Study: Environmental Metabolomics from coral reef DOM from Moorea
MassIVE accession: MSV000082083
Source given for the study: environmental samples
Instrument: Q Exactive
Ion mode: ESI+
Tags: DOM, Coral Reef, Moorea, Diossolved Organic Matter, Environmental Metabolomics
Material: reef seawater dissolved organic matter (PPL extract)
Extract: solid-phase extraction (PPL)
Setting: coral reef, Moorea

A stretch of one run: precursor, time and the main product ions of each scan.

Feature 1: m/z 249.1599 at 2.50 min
strong (>30%): 231.149 249.160
medium (5-30%): 214.123
weak (<5%): 186.128 188.144 202.123 231.112

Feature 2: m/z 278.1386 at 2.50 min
strong (>30%): 278.139
medium (5-30%): 158.081 232.134 260.127
weak (<5%): 98.060 110.060 142.087 160.112 190.087 204.086 204.103 214.123 216.138 218.117 228.124 232.098 234.148 242.118 243.086 260.090 260.166 261.124

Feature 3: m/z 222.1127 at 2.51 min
strong (>30%): 176.107 204.102 222.113
medium (5-30%): 147.068 161.084
weak (<5%): 148.076 160.075 178.122 189.079 204.140

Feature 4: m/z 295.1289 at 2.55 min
strong (>30%): 277.118 295.129
medium (5-30%): 192.102 231.113 232.097 233.129 249.125 251.140 259.107 277.155 278.103
weak (<5%): 147.080 159.081 161.096 190.087 206.118 207.113 234.112 235.111 250.108 263.104 277.082

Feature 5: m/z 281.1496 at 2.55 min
strong (>30%): 281.150
medium (5-30%): 245.129 263.139
weak (<5%): 110.060 119.086 123.079 124.076 165.103 192.101 193.098 195.113 208.134 217.137 219.150 220.097 220.133 227.119 235.110 235.144 237.124 263.106 264.123

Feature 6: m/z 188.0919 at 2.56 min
strong (>30%): 142.086 146.081
medium (5-30%): 96.044 100.039 100.076 102.091 114.055 128.071 142.050 146.062 170.081 188.092

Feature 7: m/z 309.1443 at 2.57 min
strong (>30%): 309.145
medium (5-30%): 273.124 291.097 291.134 292.119
weak (<5%): 124.076 157.101 203.070 203.105 205.100 223.108 245.128 246.113 247.144 249.124 263.101 263.139 264.122 265.155 274.108 277.119 291.170

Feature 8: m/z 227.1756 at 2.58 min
strong (>30%): 100.112 114.091 227.175
medium (5-30%): 209.165
weak (<5%): 96.081 107.049 209.129

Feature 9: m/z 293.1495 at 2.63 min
strong (>30%): 293.150
medium (5-30%): 157.086 247.144 275.139
weak (<5%): 124.076 125.060 181.086 189.139 203.118 205.098 216.123 231.150 233.129 234.135 247.107 248.128 249.125 249.160 257.128 261.124 275.104 276.123

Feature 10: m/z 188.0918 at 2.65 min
strong (>30%): 142.086 146.081
medium (5-30%): 96.044 100.039 100.076 102.091 114.055 128.071 142.050 146.061 170.081 188.091
weak (<5%): 84.044 111.044 118.065 144.081 170.061

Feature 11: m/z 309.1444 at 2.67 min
strong (>30%): 291.134 309.145
medium (5-30%): 223.108 247.145 263.139 273.123 291.097 292.119
weak (<5%): 124.076 177.103 204.103 218.118 229.133 245.127 246.113 249.125 263.102 264.122 265.118 265.155 274.107 277.119

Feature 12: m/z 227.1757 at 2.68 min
strong (>30%): 100.112 114.091 209.165 227.176
weak (<5%): 79.054 83.086 93.070 96.081 97.065 107.086 113.042 119.086 121.065 121.101 135.080 163.076 166.050 167.070 175.148 181.086 209.082 209.131

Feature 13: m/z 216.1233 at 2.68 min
strong (>30%): 125.060 157.086
medium (5-30%): 83.049 87.081 97.065 98.060 100.076 111.080 112.076 124.076 128.070 129.091 139.075 142.086 156.102 170.081 184.097 198.112 216.122
weak (<5%): 79.054 110.060 166.087

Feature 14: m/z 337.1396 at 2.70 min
strong (>30%): 319.129 337.140
medium (5-30%): 159.081 180.102 273.120 275.139 277.118 291.133 301.117 305.114 319.090 319.167 320.114
weak (<5%): 83.049 110.060 124.076 157.102 230.118 259.106 274.108 292.119 293.149

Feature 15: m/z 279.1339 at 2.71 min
strong (>30%): 279.135
medium (5-30%): 163.087 261.124
weak (<5%): 124.076 129.091 145.101 149.024 190.123 215.119 216.102 217.135 219.114 233.129 234.112 235.146 243.114 244.096 247.108 261.088 261.160 262.108 262.143

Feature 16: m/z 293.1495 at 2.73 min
strong (>30%): 293.151
medium (5-30%): 275.139
weak (<5%): 95.049 112.076 157.086 173.094 203.120 205.098 229.134 231.149 233.094 233.130 247.110 247.145 248.092 249.124 249.159 257.128 261.125 265.155 275.103 276.124

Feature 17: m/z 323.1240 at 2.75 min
strong (>30%): 291.098 305.113 323.123
medium (5-30%): 187.087 255.077 261.124 273.087 277.118 287.103 305.149
weak (<5%): 124.076 145.101 166.087 189.091 216.103 259.105 260.091 263.102 277.154 287.137 291.133 306.098

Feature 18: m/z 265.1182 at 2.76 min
strong (>30%): 229.098 247.108 265.119
medium (5-30%): 203.118 219.115 221.129 247.144
weak (<5%): 124.076 147.081 159.081 176.108 188.094 192.103 201.105 204.102 220.095 220.132 229.131 237.124 248.093 248.126

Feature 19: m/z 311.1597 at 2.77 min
strong (>30%): 311.160
medium (5-30%): 179.118 248.128 249.160 265.117 275.139 293.113 293.149 294.097 294.134
weak (<5%): 124.076 192.102 201.091 204.102 208.121 222.114 247.146 248.092 265.154 266.137 275.103 276.087

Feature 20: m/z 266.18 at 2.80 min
strong (>30%): 248.129
medium (5-30%): 178.086 202.086 202.122 220.097 220.133 221.128 230.101 248.089 249.123
weak (<5%): 174.091 174.128 180.102 204.103 206.117 222.132 230.081 230.120 234.076 234.113 248.166 249.089

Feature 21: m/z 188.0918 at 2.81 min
strong (>30%): 114.055 128.071 146.081 156.065
medium (5-30%): 86.060 96.044 142.050 142.086 170.081 188.092
weak (<5%): 82.029 98.060 100.039 102.091 129.055

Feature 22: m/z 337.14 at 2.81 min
strong (>30%): 319.129 337.140
medium (5-30%): 172.061 273.118 274.107 275.140 277.117 291.133 293.149 301.117 302.103 305.114 319.090 319.165 320.111
weak (<5%): 85.065 124.076 145.101 185.097 227.107 259.105 291.093

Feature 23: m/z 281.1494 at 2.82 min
strong (>30%): 281.149
medium (5-30%): 147.092 263.139
weak (<5%): 124.076 145.101 153.100 161.096 165.102 175.075 176.094 203.120 217.086 217.136 218.118 231.113 235.109 235.145 236.128 245.130 249.123 263.104 264.123

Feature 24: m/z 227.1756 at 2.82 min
strong (>30%): 100.112 227.175
medium (5-30%): 209.165
weak (<5%): 83.086

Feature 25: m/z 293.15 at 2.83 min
strong (>30%): 293.150
medium (5-30%): 247.145 275.139
weak (<5%): 81.070 122.060 123.079 131.086 159.081 167.082 202.123 204.102 229.135 230.118 231.150 247.107 248.128 249.160 257.127 261.123 265.154 275.103 276.124

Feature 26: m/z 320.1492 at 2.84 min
strong (>30%): 230.154 320.150
medium (5-30%): 172.061 202.123 246.149 258.149 276.159
weak (<5%): 102.055 202.159 221.080 239.091 240.139 248.128 256.132 257.103 267.087 274.145 285.096 302.108 302.141 302.175 303.103

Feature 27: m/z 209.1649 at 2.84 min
strong (>30%): 100.112 209.165
medium (5-30%): 82.065 83.086 110.060 127.087 139.087
weak (<5%): 84.081 128.071 164.107 192.102

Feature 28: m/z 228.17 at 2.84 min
strong (>30%): 100.112 101.115 210.168
weak (<5%): 83.086 84.089

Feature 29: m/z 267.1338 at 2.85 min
strong (>30%): 249.124 267.134
medium (5-30%): 203.119 221.130 231.113 246.149 250.107
weak (<5%): 112.076 119.086 124.076 131.086 147.081 161.096 204.102 205.134 221.082 222.113 223.108 223.145 235.108 249.091 249.159

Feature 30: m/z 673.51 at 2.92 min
strong (>30%): 100.112 227.176 249.158
medium (5-30%): 209.165 304.251 562.187
weak (<5%): 88.945 106.959 154.813 338.767 504.540 612.925

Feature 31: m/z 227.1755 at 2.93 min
strong (>30%): 100.112 209.165 227.176
weak (<5%): 83.086

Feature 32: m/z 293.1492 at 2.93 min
strong (>30%): 293.150
medium (5-30%): 206.118 231.150 247.144 275.139
weak (<5%): 124.076 131.086 136.076 161.096 173.096 176.071 201.091 203.155 229.136 230.119 247.107 248.128 249.160 257.128 261.126 275.104 276.124

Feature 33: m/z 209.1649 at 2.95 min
strong (>30%): 100.112 209.165
medium (5-30%): 82.065 83.086 110.060 127.087 139.087 164.107
weak (<5%): 84.081 93.070 96.081 105.070 121.065 128.071 135.081 149.060 149.071 163.076 191.083 191.117 192.077 192.102

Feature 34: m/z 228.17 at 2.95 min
strong (>30%): 100.112 101.115 210.168
weak (<5%): 83.086 84.089

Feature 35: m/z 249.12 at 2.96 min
strong (>30%): 231.113
medium (5-30%): 203.120 216.090
weak (<5%): 188.094 231.076 231.151

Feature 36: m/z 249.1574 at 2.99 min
strong (>30%): 249.158
medium (5-30%): 231.078 231.113
weak (<5%): 93.070 95.049 95.086 107.085 119.086 131.086 143.085 157.102 161.096 188.071 188.094 189.091 203.104 203.121 204.102 205.134 216.090 231.147 232.097

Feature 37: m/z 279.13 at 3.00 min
strong (>30%): 261.124
medium (5-30%): 95.049 149.023 175.087 187.088 188.109 216.102 217.134 219.116 229.097 233.131 234.113 235.144 243.114 247.108 261.089 261.160 262.107
weak (<5%): 93.070 145.102 173.095 174.079

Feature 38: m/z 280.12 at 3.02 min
strong (>30%): 248.092 280.118
medium (5-30%): 174.091 189.078 202.086 262.105 262.180
weak (<5%): 141.091 147.092 160.076 165.103 188.071 192.065 209.118 216.103 220.097 220.132 227.128 230.081 234.112 244.096 262.145

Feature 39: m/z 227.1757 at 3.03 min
strong (>30%): 100.112 209.165 227.175
weak (<5%): 83.086

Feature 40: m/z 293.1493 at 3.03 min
strong (>30%): 293.150
medium (5-30%): 275.139
weak (<5%): 121.101 124.076 127.050 136.076 147.081 162.091 173.096 187.076 201.090 215.119 219.070 231.150 247.106 247.146 248.127 249.160 257.128 261.123 275.103 276.123

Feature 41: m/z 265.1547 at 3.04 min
strong (>30%): 247.144 265.155
medium (5-30%): 219.150 247.111
weak (<5%): 120.081 124.076 138.103 174.092 203.118 203.154 206.117 219.114 220.097 229.134 233.128 248.128

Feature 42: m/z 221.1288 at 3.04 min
strong (>30%): 203.118 221.129
medium (5-30%): 175.123 188.095
weak (<5%): 94.065 160.099 175.075

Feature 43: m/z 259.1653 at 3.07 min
strong (>30%): 100.112 114.091
medium (5-30%): 111.044 117.139 128.071 209.165 210.149 227.175 242.138
weak (<5%): 83.049 83.086 97.065 100.076 115.075 129.055 143.070 182.154 214.143

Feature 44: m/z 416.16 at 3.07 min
strong (>30%): 289.107 317.102 335.113 353.124 363.108 363.145 381.118 399.127
medium (5-30%): 215.107 229.087 243.102 245.117 271.097 275.092 299.091 299.128 317.138 335.150 345.097 345.134 381.156 416.157

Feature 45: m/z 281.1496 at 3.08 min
strong (>30%): 263.139 281.150
medium (5-30%): 124.076 245.128 249.123 263.105 264.123
weak (<5%): 119.086 147.081 163.087 175.075 189.106 192.102 217.087 217.134 219.116 221.132 231.114 235.108 235.146 236.128 249.092

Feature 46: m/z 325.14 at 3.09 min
strong (>30%): 136.076 153.102 262.107 307.128 308.113 325.139
medium (5-30%): 124.076 173.096 189.091 191.106 201.091 218.118 234.113 244.097 261.119 278.139 279.135 280.118 289.115 290.103 293.114 307.167

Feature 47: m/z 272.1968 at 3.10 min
strong (>30%): 83.086 128.107 227.176 255.170
medium (5-30%): 100.076 100.112 128.071 145.134 208.097 209.165 272.195
weak (<5%): 111.044 210.149 226.109 237.112 237.160 254.103 255.085 255.125

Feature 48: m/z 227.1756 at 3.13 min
strong (>30%): 100.112 209.165 227.175
weak (<5%): 83.086

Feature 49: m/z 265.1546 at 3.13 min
strong (>30%): 247.144 265.155
medium (5-30%): 219.150
weak (<5%): 124.076 126.091 142.086 177.103 229.134 247.113

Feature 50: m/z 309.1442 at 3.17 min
strong (>30%): 291.134 309.145
medium (5-30%): 180.102 230.118 245.128 246.113 247.145 263.138 265.154 273.123 274.108 277.119 291.097 291.171 292.116
weak (<5%): 124.076 140.071 157.101 189.091 202.123 203.106 264.122

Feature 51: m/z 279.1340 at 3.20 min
strong (>30%): 147.092 261.124 279.135
medium (5-30%): 149.024 233.129 234.112 243.115 261.093 261.159 262.107
weak (<5%): 119.086 124.076 145.101 173.097 188.107 190.123 216.103 229.098 235.150 244.097 247.108 247.143

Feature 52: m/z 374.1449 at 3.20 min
strong (>30%): 247.097 275.092 293.102 311.112 321.097 321.133 339.108 339.145 357.118
medium (5-30%): 203.107 205.086 219.102 229.086 231.102 233.081 249.112 261.076 265.107 275.128 293.138 303.086 303.122

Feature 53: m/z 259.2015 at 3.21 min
strong (>30%): 100.112 259.202
medium (5-30%): 111.044 117.139 209.165 227.175
weak (<5%): 83.049 83.086 115.075 129.054 160.097 182.154 210.149

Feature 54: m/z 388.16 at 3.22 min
strong (>30%): 89.060 261.112 289.106 307.081 307.117 317.102 325.091 325.128 335.112 353.086 353.123 371.134 388.165
medium (5-30%): 133.086 215.107 243.102 245.117 247.096 271.096 275.091 335.076 335.150

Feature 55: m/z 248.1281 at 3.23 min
strong (>30%): 230.118 248.128
medium (5-30%): 202.123
weak (<5%): 100.076 153.091 167.070 174.092 174.113 174.128 184.115 185.081 187.099 188.107 190.123 195.102 202.159 203.119 204.138 213.076 213.112 230.151 246.112

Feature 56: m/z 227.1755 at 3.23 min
strong (>30%): 100.112 209.165 227.175
weak (<5%): 83.086

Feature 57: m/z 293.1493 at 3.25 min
strong (>30%): 293.150
medium (5-30%): 231.149 261.123 275.102 275.139
weak (<5%): 124.076 136.040 136.075 138.091 150.091 152.071 154.050 159.080 201.089 230.118 243.113 247.106 247.147 248.128 258.112 265.155 276.122

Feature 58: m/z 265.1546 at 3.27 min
strong (>30%): 229.134 265.155
medium (5-30%): 247.144
weak (<5%): 105.070 119.086 131.086 150.092 154.086 159.080 173.095 176.107 179.118 186.115 201.089 201.140 204.102 214.110 219.113 220.096 247.108 248.090 248.127

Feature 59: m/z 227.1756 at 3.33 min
strong (>30%): 100.112 209.165 227.175
weak (<5%): 83.086 167.070 181.086

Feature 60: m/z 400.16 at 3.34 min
strong (>30%): 273.112 301.107 319.118 329.102 337.129 347.113 365.124 383.134
medium (5-30%): 99.044 213.091 255.102 259.096 275.128 283.096 291.123 301.143 319.081 329.139 347.150 365.086 382.151 400.156
